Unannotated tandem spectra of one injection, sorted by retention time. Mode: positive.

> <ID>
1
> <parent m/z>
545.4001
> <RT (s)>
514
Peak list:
78.0335 (11)  83.0559 (10)  118.9827 (16)  119.0933 (9)
121.0666 (15)  191.0831 (12)  191.1737 (14)  195.1269 (13)
207.9765 (10)  219.1712 (12)  227.1167 (14)  233.0747 (11)
244.7491 (14)  262.9794 (9)  264.1217 (13)  269.1364 (10)
277.2183 (9)  281.0374 (11)  284.2691 (9)  301.0629 (11)
305.1361 (14)  310.1427 (11)  331.1803 (9)  339.8604 (11)
357.1819 (11)  370.2183 (9)  371.1712 (15)  377.1155 (8)
388.2051 (9)  400.1590 (13)  418.2894 (11)  425.2703 (9)
433.1649 (10)  449.1424 (13)  463.1824 (8)  545.4012 (100)

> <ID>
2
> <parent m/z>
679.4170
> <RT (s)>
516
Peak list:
121.1126 (4)  140.0760 (4)  146.1102 (3)  158.9739 (3)
163.1106 (4)  184.0760 (4)  211.1650 (5)  216.9142 (4)
223.1413 (3)  239.1222 (4)  242.1626 (4)  268.1220 (4)
302.0745 (4)  323.1819 (4)  325.1944 (4)  345.2320 (4)
369.2324 (4)  382.1274 (3)  393.4595 (4)  394.9711 (3)
405.3075 (4)  429.3015 (3)  472.2474 (4)  523.3644 (3)
528.3010 (4)  534.3768 (4)  535.3514 (4)  537.3933 (9)
537.4785 (3)  538.4125 (5)  538.9496 (4)  541.2918 (3)
557.6841 (4)  634.3451 (4)  677.4252 (3)  679.4157 (100)

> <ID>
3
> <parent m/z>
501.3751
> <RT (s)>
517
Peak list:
87.9460 (19)  111.0854 (11)  123.0496 (11)  137.1344 (11)
165.0916 (13)  167.0743 (13)  169.0327 (14)  170.0757 (13)
180.0769 (17)  184.0571 (15)  195.0631 (12)  211.0725 (6)
219.1301 (12)  240.8466 (7)  241.0440 (9)  244.0935 (10)
303.0875 (13)  319.2657 (7)  333.1584 (14)  343.2159 (13)
359.2022 (8)  372.1524 (10)  375.2958 (16)  386.2573 (7)
387.2385 (9)  399.3126 (6)  436.2776 (13)  442.7411 (9)
443.3268 (10)  457.2845 (15)  477.8376 (14)  498.3542 (15)
499.2732 (10)  499.3043 (6)  499.3354 (8)  501.3781 (100)

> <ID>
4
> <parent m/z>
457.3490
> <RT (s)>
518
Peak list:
109.1062 (5)  117.9631 (6)  129.0611 (4)  130.0090 (5)
141.1341 (4)  149.1313 (4)  151.1161 (5)  159.0840 (6)
164.0842 (6)  172.0410 (6)  173.0828 (5)  197.0809 (4)
203.1884 (6)  212.1075 (5)  215.1464 (5)  241.2106 (5)
242.9828 (3)  263.2114 (5)  263.2437 (5)  278.2485 (5)
290.0187 (6)  299.1241 (4)  343.2333 (5)  361.2203 (4)
365.2437 (4)  374.3104 (3)  377.1694 (5)  391.2266 (4)
405.9614 (4)  415.0432 (4)  437.7691 (5)  449.9051 (5)
455.2206 (4)  455.3012 (4)  455.4073 (4)  457.3502 (100)

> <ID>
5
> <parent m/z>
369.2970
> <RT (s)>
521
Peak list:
85.0604 (13)  91.0654 (12)  95.0824 (11)  105.0627 (11)
108.0933 (10)  119.0933 (9)  133.1050 (9)  141.9950 (11)
163.1664 (9)  180.9528 (8)  196.9581 (9)  203.0525 (9)
207.2176 (12)  223.1025 (9)  268.2632 (7)  289.0041 (10)
298.2619 (9)  311.1096 (6)  324.3268 (39)  325.3280 (9)
327.2274 (9)  330.2512 (14)  344.7591 (12)  349.3250 (10)
369.2944 (100)

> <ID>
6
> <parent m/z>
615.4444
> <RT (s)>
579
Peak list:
89.0717 (10)  90.0743 (8)  97.1068 (10)  117.1040 (9)
124.0859 (9)  133.0914 (7)  137.1555 (8)  154.1367 (8)
177.0702 (7)  177.1150 (8)  200.1289 (7)  209.0847 (9)
233.1508 (7)  261.1133 (8)  265.1697 (10)  270.8580 (7)
291.2220 (8)  319.2227 (7)  331.1444 (8)  332.8104 (7)
340.2126 (6)  346.9775 (7)  350.2213 (7)  384.7744 (7)
397.2302 (7)  409.3493 (7)  416.1298 (7)  421.2506 (7)
441.3287 (7)  472.1712 (8)  496.2844 (6)  496.3862 (10)
612.9111 (7)  613.4014 (7)  613.4673 (8)  615.4399 (100)

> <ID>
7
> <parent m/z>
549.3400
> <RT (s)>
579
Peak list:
80.9556 (34)  85.1100 (32)  91.0617 (41)  109.0710 (39)
119.0531 (41)  119.0890 (40)  121.1105 (43)  125.0932 (35)
137.1019 (32)  154.0455 (35)  165.0574 (81)  183.0701 (100)
237.1530 (67)  240.1223 (32)  246.0166 (35)  249.1441 (35)
265.1438 (41)  269.8709 (33)  293.1656 (31)  294.2319 (41)
317.1449 (38)  317.1873 (44)  323.2343 (33)  335.2773 (35)
375.3230 (34)  376.1895 (41)  376.2401 (35)  377.1921 (51)
380.2026 (32)  385.1800 (35)  447.3710 (42)  450.2304 (41)
489.3122 (70)  491.3194 (31)  547.4448 (43)  549.3373 (97)

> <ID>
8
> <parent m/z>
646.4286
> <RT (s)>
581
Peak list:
115.9688 (12)  133.1073 (15)  135.0822 (14)  137.1833 (13)
176.0717 (14)  187.7946 (20)  203.1461 (13)  217.1074 (13)
233.1081 (13)  234.1465 (21)  237.1498 (13)  241.1083 (13)
260.1793 (15)  260.2049 (16)  263.1245 (15)  279.1181 (17)
279.1745 (12)  280.1541 (35)  281.1542 (18)  293.2063 (14)
311.2850 (15)  315.1548 (15)  317.1765 (18)  318.1827 (13)
371.9300 (12)  375.1765 (14)  379.2108 (13)  425.1598 (12)
444.3528 (13)  480.3350 (13)  534.3077 (16)  535.3068 (17)
586.4095 (23)  586.4844 (13)  589.3668 (17)  646.4246 (100)

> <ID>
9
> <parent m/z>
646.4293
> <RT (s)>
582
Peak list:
99.0496 (8)  117.0997 (6)  145.1029 (7)  198.9776 (8)
207.1467 (7)  215.1263 (6)  216.1034 (10)  223.1028 (6)
234.1514 (14)  241.1065 (7)  251.1344 (7)  252.1560 (8)
262.1433 (7)  265.1147 (6)  280.1520 (20)  281.1606 (7)
282.0717 (7)  283.1151 (9)  307.1899 (9)  363.1313 (8)
388.1742 (8)  389.2794 (11)  417.3431 (9)  474.2768 (13)
526.3866 (6)  534.3040 (10)  535.3224 (16)  586.4022 (23)
587.4070 (22)  589.3714 (6)  607.0150 (8)  627.4352 (6)
639.5477 (6)  643.5555 (7)  644.4062 (8)  646.4261 (100)

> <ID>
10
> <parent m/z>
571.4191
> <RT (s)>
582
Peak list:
101.0756 (9)  113.0740 (9)  115.0930 (9)  124.1014 (9)
129.0952 (10)  135.0800 (11)  178.0847 (10)  178.1166 (10)
191.0695 (11)  193.0888 (9)  197.1174 (11)  199.0730 (9)
211.0582 (10)  221.0411 (11)  221.1386 (9)  227.1350 (9)
239.0578 (10)  261.1679 (10)  262.1293 (9)  266.1741 (15)
287.8330 (14)  289.1656 (8)  291.0830 (11)  320.3069 (10)
343.4063 (10)  369.3089 (10)  385.2035 (10)  392.2225 (13)
422.9742 (9)  429.1945 (9)  443.2979 (9)  457.2848 (10)
569.3178 (10)  569.3679 (8)  569.5457 (9)  571.4177 (100)

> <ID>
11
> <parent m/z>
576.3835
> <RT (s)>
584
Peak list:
56.0053 (22)  89.0679 (18)  109.1084 (17)  124.0969 (15)
134.0976 (17)  157.0325 (17)  157.1372 (17)  166.0959 (23)
167.1078 (15)  188.1066 (18)  197.0811 (16)  210.1264 (20)
215.1729 (13)  217.1059 (15)  221.1149 (19)  221.1474 (19)
231.8172 (21)  235.1399 (17)  243.1380 (17)  307.2223 (16)
335.1243 (17)  367.2031 (16)  371.2098 (15)  383.2395 (19)
385.7458 (13)  391.1602 (13)  393.2532 (22)  403.3148 (16)
407.0760 (16)  513.4501 (14)  537.3172 (15)  544.6824 (14)
573.2828 (15)  573.3531 (38)  574.3685 (34)  576.3859 (100)

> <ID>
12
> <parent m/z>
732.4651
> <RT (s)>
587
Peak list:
99.0871 (12)  117.0986 (15)  146.1150 (13)  151.1162 (12)
175.1338 (13)  184.0726 (13)  205.1113 (14)  231.0973 (14)
251.1310 (14)  265.2278 (15)  267.2062 (16)  289.1985 (13)
306.1753 (26)  309.2297 (13)  317.2190 (14)  324.1603 (19)
325.1667 (14)  347.2551 (12)  353.1847 (15)  373.2422 (14)
387.1485 (15)  410.2142 (15)  433.2519 (18)  440.2684 (13)
477.3293 (18)  500.3709 (18)  591.3856 (13)  612.4255 (17)
637.7839 (12)  672.4406 (40)  673.4402 (13)  727.9531 (15)
728.4824 (23)  729.5577 (13)  730.4643 (19)  732.4612 (100)

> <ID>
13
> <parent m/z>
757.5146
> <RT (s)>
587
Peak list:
117.0978 (44)  156.0924 (18)  157.1105 (61)  175.1366 (25)
184.0742 (57)  184.1030 (19)  186.1317 (20)  187.1315 (20)
200.1229 (21)  200.1569 (20)  203.9884 (19)  215.1457 (18)
215.9083 (17)  233.1729 (25)  244.1646 (37)  267.1738 (22)
273.1922 (19)  291.2237 (17)  293.2041 (17)  296.8425 (20)
302.1989 (19)  331.7233 (19)  332.1942 (24)  336.1331 (21)
354.2017 (21)  367.1955 (24)  425.3074 (19)  428.9885 (18)
451.1502 (18)  452.7899 (19)  558.3602 (18)  589.4538 (17)
670.9456 (22)  755.0386 (25)  755.5289 (23)  757.5190 (100)

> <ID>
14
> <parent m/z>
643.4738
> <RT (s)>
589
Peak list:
87.0535 (26)  123.0848 (27)  125.1013 (33)  171.1055 (40)
174.1095 (25)  189.1126 (25)  207.1419 (38)  209.2024 (26)
216.1431 (25)  218.1630 (49)  221.1591 (24)  227.1331 (57)
239.2337 (29)  244.1710 (25)  245.1350 (29)  250.1460 (30)
278.1606 (29)  280.1569 (44)  281.1474 (35)  284.8156 (31)
293.1745 (37)  370.2209 (41)  391.2896 (37)  455.3748 (30)
477.3200 (84)  478.3176 (52)  479.3201 (35)  483.3651 (29)
526.3859 (27)  534.3030 (27)  560.3890 (27)  584.3898 (46)
586.4023 (100)  607.3278 (24)  640.4142 (27)  641.4523 (56)

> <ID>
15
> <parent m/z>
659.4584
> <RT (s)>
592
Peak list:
117.0974 (13)  131.0377 (11)  189.0278 (12)  196.2057 (10)
205.0849 (12)  219.1770 (10)  223.1491 (21)  263.1212 (10)
265.1241 (11)  267.1768 (11)  291.1539 (10)  302.1537 (11)
304.1472 (11)  330.1465 (11)  333.1443 (21)  335.1969 (12)
351.2558 (11)  354.2055 (12)  357.2447 (12)  380.7411 (11)
381.2715 (12)  413.2702 (19)  487.3210 (12)  501.3183 (12)
501.4340 (11)  547.3384 (14)  551.3245 (18)  563.3829 (12)
577.4685 (17)  578.4579 (13)  578.4684 (17)  599.4365 (17)
600.4404 (20)  648.6176 (10)  656.5087 (11)  659.4587 (100)

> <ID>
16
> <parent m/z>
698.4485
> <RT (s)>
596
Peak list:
87.0505 (67)  88.0578 (20)  89.0716 (24)  117.0974 (19)
142.9558 (17)  145.0884 (33)  175.1391 (17)  176.1454 (17)
200.1227 (53)  203.1277 (61)  206.1373 (22)  233.1730 (30)
255.1569 (17)  258.1648 (28)  261.1662 (16)  261.2190 (19)
276.8576 (23)  287.1821 (22)  337.1284 (17)  359.2107 (32)
362.8051 (16)  371.2289 (18)  372.8082 (17)  384.2633 (21)
386.4641 (23)  399.2766 (19)  413.2577 (23)  415.2619 (17)
417.2329 (27)  445.3252 (20)  474.8394 (17)  476.2928 (22)
514.7457 (19)  533.3245 (17)  533.3567 (25)  698.4489 (100)

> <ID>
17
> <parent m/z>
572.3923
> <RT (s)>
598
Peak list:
64.9816 (11)  65.0008 (11)  175.1129 (12)  185.1211 (13)
191.0968 (15)  202.1257 (15)  202.1500 (13)  204.1729 (12)
222.8621 (11)  248.1281 (33)  250.1428 (14)  266.1409 (17)
284.8123 (15)  297.2878 (14)  330.1393 (12)  337.1030 (14)
345.1801 (23)  348.1409 (13)  357.3923 (16)  372.2137 (13)
397.3408 (12)  400.2465 (16)  401.2374 (12)  419.2495 (12)
453.3228 (13)  458.8755 (19)  460.2709 (31)  493.6747 (11)
503.3812 (14)  513.3687 (19)  517.9802 (12)  528.9818 (11)
569.4219 (13)  569.4964 (12)  570.4079 (13)  572.3911 (100)

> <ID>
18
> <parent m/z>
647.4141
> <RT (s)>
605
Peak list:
98.9922 (16)  107.0955 (12)  115.0844 (14)  121.1104 (14)
158.1304 (13)  190.9128 (12)  193.0693 (13)  205.0857 (10)
212.2350 (12)  233.1725 (10)  235.1390 (12)  239.1375 (11)
245.1225 (11)  246.1225 (13)  264.3092 (12)  281.1442 (11)
293.1811 (12)  311.1938 (14)  315.1548 (10)  320.1963 (21)
371.9990 (11)  377.2700 (13)  380.2139 (16)  411.3463 (21)
419.3798 (10)  429.2761 (11)  475.2581 (11)  479.3378 (11)
535.2751 (10)  539.3509 (11)  545.3644 (11)  610.4771 (11)
644.6296 (12)  645.4138 (11)  645.4860 (100)  647.4150 (44)

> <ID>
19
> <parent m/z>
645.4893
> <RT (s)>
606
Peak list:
133.0952 (6)  148.9517 (7)  183.0659 (5)  237.0027 (5)
273.1295 (6)  275.1832 (7)  284.1282 (6)  292.9304 (5)
327.2273 (7)  331.2018 (5)  341.2102 (5)  341.3387 (5)
353.2778 (7)  361.2354 (6)  376.2935 (6)  376.9494 (5)
383.3597 (5)  402.7317 (5)  415.3226 (7)  419.2899 (5)
436.1610 (5)  449.3655 (5)  470.2590 (5)  487.2734 (7)
497.2362 (8)  501.1623 (6)  556.1448 (5)  582.3369 (5)
582.4136 (6)  587.3889 (5)  621.4883 (7)  623.4274 (8)
634.4295 (6)  643.4670 (5)  643.5798 (6)  645.4851 (100)

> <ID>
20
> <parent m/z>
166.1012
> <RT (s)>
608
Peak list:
61.0783 (12)  77.0446 (15)  83.0696 (25)  91.0615 (11)
95.0674 (22)  96.0791 (14)  103.0674 (15)  106.0734 (13)
107.0689 (21)  108.0705 (13)  108.8944 (7)  111.0496 (13)
120.0821 (10)  121.0905 (14)  122.0833 (16)  123.0989 (14)
124.0919 (100)  124.1255 (8)  125.9168 (6)  147.0943 (13)
163.0849 (6)

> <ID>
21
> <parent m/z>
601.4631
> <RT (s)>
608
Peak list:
87.0571 (9)  117.0994 (13)  125.0684 (7)  158.9661 (8)
167.1845 (9)  190.1196 (9)  201.0856 (9)  205.0797 (9)
227.1314 (7)  229.0858 (8)  251.1086 (9)  263.0951 (13)
265.0623 (7)  277.2544 (8)  284.8253 (8)  296.7838 (8)
327.2198 (9)  385.7724 (7)  415.2818 (7)  431.1230 (9)
434.3608 (13)  436.0984 (7)  451.0269 (7)  491.2830 (7)
507.3621 (8)  516.1624 (11)  516.2708 (8)  562.3400 (8)
563.3633 (7)  587.3985 (10)  594.3565 (12)  598.3905 (10)
599.4266 (9)  599.4865 (7)  599.5373 (9)  601.4653 (100)

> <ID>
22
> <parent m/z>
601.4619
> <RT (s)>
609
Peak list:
80.9572 (9)  107.9733 (11)  129.0497 (8)  133.0910 (8)
151.1550 (12)  172.1086 (9)  181.0916 (10)  190.0592 (9)
193.0855 (7)  205.0170 (8)  205.1081 (8)  208.8916 (8)
231.0757 (7)  247.8902 (9)  251.1400 (10)  259.1282 (7)
267.1927 (7)  277.2774 (9)  308.9845 (8)  321.8732 (8)
335.2655 (9)  345.2127 (8)  349.2836 (7)  373.2684 (9)
378.1115 (8)  393.3009 (9)  400.2856 (10)  431.2384 (7)
488.2914 (10)  488.6824 (10)  525.3980 (8)  526.1273 (7)
529.4106 (10)  599.3876 (7)  599.4508 (7)  601.4625 (100)

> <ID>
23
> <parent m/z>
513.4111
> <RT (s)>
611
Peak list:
109.1165 (2)  113.0675 (4)  124.0923 (3)  137.0342 (3)
151.1161 (4)  161.1413 (2)  191.2148 (3)  205.0826 (3)
205.1054 (3)  209.1620 (2)  213.1625 (2)  226.2068 (3)
241.1117 (4)  282.9900 (3)  284.8254 (3)  302.8415 (2)
319.3358 (3)  327.2343 (3)  349.0276 (3)  352.3555 (3)
355.0322 (3)  357.1703 (2)  371.1604 (3)  375.3647 (3)
381.8005 (3)  382.7993 (2)  385.9639 (2)  389.1689 (3)
441.3071 (2)  452.8019 (2)  457.4030 (3)  469.4057 (3)
470.3062 (3)  509.6933 (3)  511.4990 (3)  513.4091 (100)

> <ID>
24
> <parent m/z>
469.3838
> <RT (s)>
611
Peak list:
59.0652 (11)  80.9555 (6)  116.0586 (11)  121.0993 (7)
135.1236 (10)  135.9567 (5)  138.1487 (8)  162.9099 (10)
163.0038 (8)  169.1617 (6)  179.1577 (8)  189.0523 (6)
193.0111 (7)  213.1479 (6)  226.1261 (6)  239.2387 (7)
243.1345 (9)  243.2089 (7)  251.1906 (9)  291.2656 (6)
297.0271 (9)  297.1024 (7)  327.1337 (8)  345.1761 (7)
361.1182 (9)  365.3347 (6)  368.2470 (6)  393.2026 (6)
394.3742 (6)  406.7787 (7)  421.3029 (7)  421.4009 (6)
467.3106 (7)  467.3677 (6)  467.4001 (9)  469.3866 (100)

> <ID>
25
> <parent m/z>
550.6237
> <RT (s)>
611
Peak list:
104.9954 (8)  124.0923 (14)  151.1698 (9)  163.1536 (9)
195.0268 (7)  204.1699 (9)  216.1271 (9)  232.0984 (12)
264.2766 (8)  269.1134 (8)  274.9161 (8)  282.2482 (11)
282.2782 (9)  283.1773 (16)  284.7617 (8)  298.3423 (10)
299.3543 (8)  310.2404 (7)  312.3131 (8)  327.2199 (10)
348.2852 (9)  357.3807 (7)  365.0992 (8)  380.1709 (8)
389.2473 (11)  391.3169 (8)  399.1851 (10)  411.0798 (14)
413.2873 (8)  447.4207 (10)  475.4025 (9)  479.7509 (8)
483.4457 (8)  501.4292 (9)  539.7336 (8)  550.6262 (100)

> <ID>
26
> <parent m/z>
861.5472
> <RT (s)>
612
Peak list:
87.0554 (7)  177.1203 (7)  203.1290 (6)  267.1229 (10)
284.8190 (7)  366.2044 (6)  415.1745 (100)  416.1762 (20)
418.7734 (7)  438.2852 (8)  448.2498 (6)  471.2345 (55)
472.2417 (9)  483.1577 (8)  484.6664 (7)  527.3007 (38)
528.2998 (28)  529.3032 (8)  554.3558 (7)  557.2614 (6)
563.2220 (18)  581.2357 (24)  583.2826 (9)  583.3640 (8)
583.4218 (7)  619.2847 (18)  620.2863 (13)  637.2965 (19)
639.4114 (6)  675.3564 (18)  675.4104 (6)  693.3581 (15)
731.4131 (14)  843.5323 (7)  858.5286 (7)  861.5562 (11)

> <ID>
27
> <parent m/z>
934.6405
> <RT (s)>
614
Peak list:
131.0902 (25)  271.1133 (29)  327.1235 (22)  364.0334 (22)
415.1692 (38)  417.1807 (20)  471.2386 (49)  472.0546 (25)
513.4124 (20)  527.3052 (100)  527.3527 (22)  527.3879 (19)
528.2991 (58)  581.2399 (41)  582.2313 (26)  583.3408 (33)
583.3793 (22)  584.2629 (20)  619.2859 (25)  637.3018 (90)
639.4400 (39)  641.4494 (22)  675.3477 (20)  676.3469 (27)
679.2562 (20)  693.3646 (72)  693.4733 (30)  694.4734 (25)
695.3688 (19)  697.3996 (22)  731.4344 (44)  749.4224 (64)
750.4265 (40)  752.4575 (20)  788.6306 (22)  805.4864 (38)

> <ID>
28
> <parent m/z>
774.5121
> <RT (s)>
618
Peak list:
108.0852 (11)  132.9951 (11)  157.1273 (10)  180.1010 (10)
194.0844 (11)  214.1420 (12)  215.1473 (13)  235.1644 (12)
242.8437 (11)  289.1396 (11)  295.1293 (11)  302.2024 (11)
331.1516 (11)  332.1471 (14)  336.9828 (12)  367.3099 (13)
373.8188 (10)  379.2845 (11)  381.3391 (10)  409.2367 (11)
419.6976 (10)  452.1304 (12)  457.2167 (10)  459.4041 (11)
477.1472 (11)  477.2254 (12)  516.3351 (11)  517.2705 (10)
619.1078 (12)  626.2407 (12)  654.5193 (11)  713.4387 (11)
714.4980 (28)  715.4908 (13)  772.5032 (18)  774.5123 (100)

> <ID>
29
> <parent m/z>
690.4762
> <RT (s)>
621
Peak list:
164.1098 (8)  177.1242 (14)  183.0930 (7)  190.8524 (10)
190.9001 (12)  197.1480 (9)  207.9967 (10)  214.0808 (9)
235.1612 (9)  242.8373 (8)  302.2368 (8)  307.2615 (7)
308.1618 (9)  314.1852 (8)  322.2271 (10)  326.1641 (8)
331.2419 (13)  331.2672 (7)  334.1606 (7)  337.1068 (7)
344.7630 (8)  354.9390 (8)  358.8143 (7)  411.2705 (8)
431.7100 (8)  434.3367 (9)  518.9308 (8)  520.4852 (8)
525.0574 (10)  535.4066 (8)  581.2298 (9)  628.4609 (11)
686.4519 (8)  687.4496 (40)  688.4741 (100)  690.4794 (22)

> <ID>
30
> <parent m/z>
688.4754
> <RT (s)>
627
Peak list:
157.1328 (10)  166.1020 (12)  203.0300 (9)  205.1171 (10)
223.0960 (16)  243.2961 (10)  255.1159 (11)  262.1454 (14)
288.1264 (12)  301.1528 (10)  308.1499 (10)  332.9591 (13)
337.0959 (10)  349.2287 (10)  350.1803 (10)  381.3080 (12)
389.2126 (12)  401.2456 (11)  419.2945 (11)  439.2848 (13)
445.2691 (11)  459.2762 (10)  466.2849 (11)  467.8100 (12)
516.3270 (20)  552.6071 (11)  575.3286 (10)  626.4238 (10)
628.4427 (14)  629.4543 (12)  661.4590 (12)  684.3634 (10)
685.4348 (71)  686.4446 (75)  686.8253 (10)  688.4743 (100)

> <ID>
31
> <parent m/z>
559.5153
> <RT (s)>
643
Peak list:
135.0105 (9)  140.9099 (9)  190.9072 (8)  191.0280 (10)
195.0963 (13)  207.0287 (10)  221.1265 (8)  258.0673 (8)
300.3389 (8)  301.0145 (11)  305.9803 (11)  320.9542 (11)
323.1409 (12)  325.1379 (8)  345.2390 (8)  349.1912 (9)
366.1674 (10)  388.6790 (10)  397.1346 (10)  417.2573 (9)
427.3510 (8)  458.2887 (12)  492.9106 (9)  497.4358 (8)
501.0244 (9)  501.4650 (8)  503.4033 (9)  513.3756 (8)
515.3818 (8)  515.5308 (10)  517.5322 (9)  523.8143 (12)
557.3512 (10)  557.4377 (13)  557.5380 (9)  559.5129 (100)

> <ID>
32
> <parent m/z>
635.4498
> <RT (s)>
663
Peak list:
98.9272 (10)  176.0773 (10)  206.9892 (12)  241.1063 (11)
253.0726 (11)  260.2183 (11)  272.1194 (11)  291.1546 (9)
293.1320 (12)  324.0393 (10)  325.0313 (10)  354.2098 (12)
359.2896 (9)  365.1877 (8)  367.1924 (10)  393.1764 (9)
406.2109 (10)  411.2061 (9)  413.3776 (12)  433.2404 (9)
450.2901 (9)  470.1612 (11)  478.9951 (11)  512.9628 (9)
519.7926 (9)  521.3178 (9)  522.3054 (10)  523.3152 (21)
523.3972 (13)  553.2672 (11)  575.4420 (9)  579.3730 (9)
589.1557 (9)  631.4031 (9)  633.4377 (39)  635.4492 (100)

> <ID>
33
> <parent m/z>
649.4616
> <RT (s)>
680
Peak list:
90.9856 (14)  129.0000 (14)  149.0971 (16)  187.0813 (14)
188.1022 (15)  196.8686 (13)  208.8928 (25)  211.0616 (12)
213.0776 (31)  214.0832 (15)  288.9056 (14)  323.0190 (12)
337.0987 (15)  361.1745 (12)  363.1757 (12)  415.0588 (13)
421.2617 (13)  438.8922 (15)  462.3858 (12)  480.2948 (13)
481.1316 (14)  513.0687 (13)  513.2398 (12)  535.3149 (28)
536.7815 (13)  537.3359 (22)  537.3784 (17)  589.5923 (12)
590.4434 (28)  646.4053 (12)  646.5122 (14)  646.9291 (16)
647.2554 (16)  647.2980 (14)  647.4328 (66)  649.4632 (100)

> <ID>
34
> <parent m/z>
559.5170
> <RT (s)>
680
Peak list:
82.9544 (30)  107.0562 (19)  111.1020 (19)  132.1251 (20)
157.0919 (21)  157.1243 (19)  158.9685 (27)  162.0559 (20)
163.0011 (24)  163.0798 (20)  163.1026 (20)  175.9606 (20)
193.0109 (20)  201.1729 (19)  205.0255 (23)  218.9560 (19)
232.9165 (23)  252.1679 (21)  259.0513 (19)  275.1565 (23)
277.1384 (21)  281.2936 (20)  291.2145 (23)  295.1524 (21)
309.3211 (23)  311.3089 (21)  428.9380 (19)  457.3133 (24)
474.1113 (19)  497.4350 (19)  504.2815 (22)  515.3202 (51)
515.4339 (20)  517.3867 (19)  557.4494 (50)  559.5194 (100)

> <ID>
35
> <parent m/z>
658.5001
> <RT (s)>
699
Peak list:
138.0928 (10)  147.0825 (8)  163.0015 (10)  171.1168 (9)
179.0699 (10)  216.9229 (14)  225.0717 (9)  225.1002 (11)
227.0891 (9)  235.0241 (9)  237.1343 (8)  242.2894 (10)
265.1242 (8)  286.9331 (10)  289.7482 (10)  309.1215 (9)
398.3083 (9)  401.2136 (8)  403.2445 (10)  427.3185 (10)
432.8424 (12)  434.2454 (19)  434.2994 (8)  445.2039 (10)
546.3212 (10)  546.3749 (22)  547.3815 (23)  573.5540 (9)
576.3662 (9)  577.3497 (8)  584.9066 (10)  615.4775 (11)
635.4368 (10)  650.7649 (8)  656.4911 (24)  658.4987 (100)

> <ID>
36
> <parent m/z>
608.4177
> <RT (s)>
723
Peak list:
88.9273 (9)  117.1061 (7)  133.0936 (9)  159.9779 (9)
182.1528 (6)  192.9948 (7)  203.1206 (8)  207.1061 (8)
208.8899 (7)  216.9195 (12)  245.0416 (6)  263.0923 (9)
268.8529 (6)  271.0574 (7)  275.9424 (7)  279.1912 (7)
282.3163 (9)  283.3242 (8)  287.1588 (8)  288.3119 (7)
296.3307 (7)  298.2071 (6)  343.1667 (8)  357.1595 (7)
361.0960 (7)  369.1941 (6)  455.2125 (8)  464.5223 (7)
492.3375 (8)  553.3081 (9)  564.5493 (7)  565.5888 (7)
571.2237 (6)  573.5731 (8)  606.4700 (12)  608.4199 (100)

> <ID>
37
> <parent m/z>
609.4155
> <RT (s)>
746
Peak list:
80.9503 (15)  107.0525 (11)  145.0600 (16)  200.1235 (12)
200.9482 (14)  240.8809 (11)  264.9046 (13)  265.1505 (12)
270.9891 (11)  271.1266 (15)  282.3170 (66)  315.0989 (11)
321.1580 (12)  327.1094 (13)  353.2600 (11)  371.1682 (11)
372.1108 (17)  380.9165 (13)  441.2123 (14)  441.2398 (13)
470.4929 (11)  472.2624 (12)  474.4378 (14)  476.3231 (12)
483.2985 (14)  492.9207 (14)  511.5544 (11)  521.5937 (11)
522.5924 (11)  523.0151 (12)  533.8906 (13)  564.6541 (12)
601.2747 (14)  605.3907 (12)  606.4344 (21)  609.4140 (100)

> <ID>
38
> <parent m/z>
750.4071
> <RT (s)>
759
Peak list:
87.0498 (10)  131.0445 (13)  132.1070 (11)  146.9089 (16)
148.9858 (13)  195.1019 (16)  200.1174 (25)  206.8829 (11)
216.9280 (12)  233.1202 (11)  256.8712 (11)  260.8337 (15)
262.1741 (11)  270.9755 (11)  300.9077 (11)  314.9889 (11)
335.0659 (11)  340.7735 (10)  355.2909 (10)  360.0540 (11)
381.7697 (11)  385.1874 (10)  445.2540 (13)  455.1317 (10)
479.9515 (17)  488.9952 (14)  510.1964 (10)  544.9419 (13)
670.2090 (11)  679.3020 (11)  689.5051 (12)  708.6356 (14)
709.3759 (100)  711.3748 (25)  712.3747 (16)  712.4230 (22)

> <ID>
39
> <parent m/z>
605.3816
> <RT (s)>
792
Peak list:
125.0842 (4)  133.0982 (5)  151.0039 (6)  200.9541 (7)
202.9054 (5)  210.9455 (5)  216.9220 (6)  226.9536 (5)
264.9236 (5)  265.0628 (4)  282.3046 (5)  283.2747 (4)
304.8377 (4)  315.7198 (4)  329.0135 (5)  388.8460 (5)
402.2615 (5)  417.2577 (5)  441.1198 (5)  455.7259 (5)
472.8018 (5)  473.2472 (4)  514.8815 (4)  530.4094 (5)
537.2020 (5)  537.3126 (5)  537.3936 (100)  538.3977 (33)
538.5112 (7)  538.5897 (4)  539.3995 (21)  565.0170 (5)
565.1257 (6)  566.5158 (4)  603.4075 (12)  603.6011 (5)

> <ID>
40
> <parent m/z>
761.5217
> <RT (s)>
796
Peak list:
50.0144 (4)  87.0498 (5)  90.9839 (5)  109.9571 (6)
124.0406 (28)  124.0959 (6)  184.0760 (30)  186.0879 (5)
189.0689 (6)  215.1378 (5)  233.8797 (5)  236.7489 (5)
238.7626 (5)  242.2860 (6)  245.1038 (5)  246.1256 (5)
247.1174 (100)  248.1191 (9)  249.1610 (5)  282.9268 (5)
295.9185 (6)  327.8175 (6)  363.9383 (6)  386.8279 (5)
388.8910 (5)  428.8113 (6)  452.9463 (5)  479.0028 (5)
492.7301 (6)  537.3928 (15)  538.4027 (5)  539.4138 (6)
607.7102 (6)  617.3232 (5)  680.7485 (5)  713.2790 (5)

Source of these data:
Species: Mus musculus
MS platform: maXis
Sex: female
Health: healthy
Method: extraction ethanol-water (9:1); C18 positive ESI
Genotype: germ free
Extract: ethanol-water (9:1)
Dataset: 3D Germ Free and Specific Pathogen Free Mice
